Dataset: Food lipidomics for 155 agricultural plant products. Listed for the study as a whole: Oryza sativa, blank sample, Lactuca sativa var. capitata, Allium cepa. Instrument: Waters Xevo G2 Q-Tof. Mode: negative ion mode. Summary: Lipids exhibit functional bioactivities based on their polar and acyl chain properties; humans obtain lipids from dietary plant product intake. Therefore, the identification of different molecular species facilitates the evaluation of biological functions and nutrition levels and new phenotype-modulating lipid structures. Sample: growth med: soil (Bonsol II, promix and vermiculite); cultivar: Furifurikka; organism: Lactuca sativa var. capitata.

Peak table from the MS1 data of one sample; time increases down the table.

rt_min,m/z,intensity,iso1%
12.73,136.0496,1.7e2,-
12.74,691.4307,5.4e2,-
12.74,139.0071,1.9e2,-
12.75,794.4439,2.1e2,-
12.75,123.0581,1.6e2,-
12.75,698.4912,2.2e2,-
12.75,792.4234,2.0e2,-
12.76,699.4887,4.2e2,-
12.76,144.8833,3.1e2,-
12.76,320.7155,3.2e2,-
12.76,120.0539,1.6e2,-
12.77,793.4260,6.0e2,-
12.77,673.4764,4.2e2,-
12.77,322.7177,2.4e2,-
12.77,734.4630,2.1e2,-
12.77,739.4568,2.0e2,-
12.77,106.0416,1.8e2,-
12.77,763.4687,1.6e2,-
12.78,134.0341,1.7e2,-
12.78,109.0393,7.1e2,-
12.78,791.4101,3.5e2,-
12.78,769.4255,3.4e2,-
12.79,160.8425,2.9e2,-
12.79,137.0129,2.8e2,-
12.79,691.4456,4.4e2,-
12.79,106.0377,1.8e2,-
12.79,146.9665,1.7e2,-
12.79,674.4856,1.6e2,-
12.80,142.8818,2.4e2,-
12.81,793.4484,3.1e2,-
12.81,791.4377,2.8e2,-
12.81,160.8459,2.0e2,-
12.83,127.0452,5.0e2,-
12.83,795.4394,2.3e2,-
12.83,793.4298,2.7e2,-
12.83,123.0539,2.4e2,-
12.83,107.0230,2.3e2,-
12.85,182.8381,2.4e2,-
12.86,691.4336,4.0e2,-
12.86,699.4942,2.3e2,-
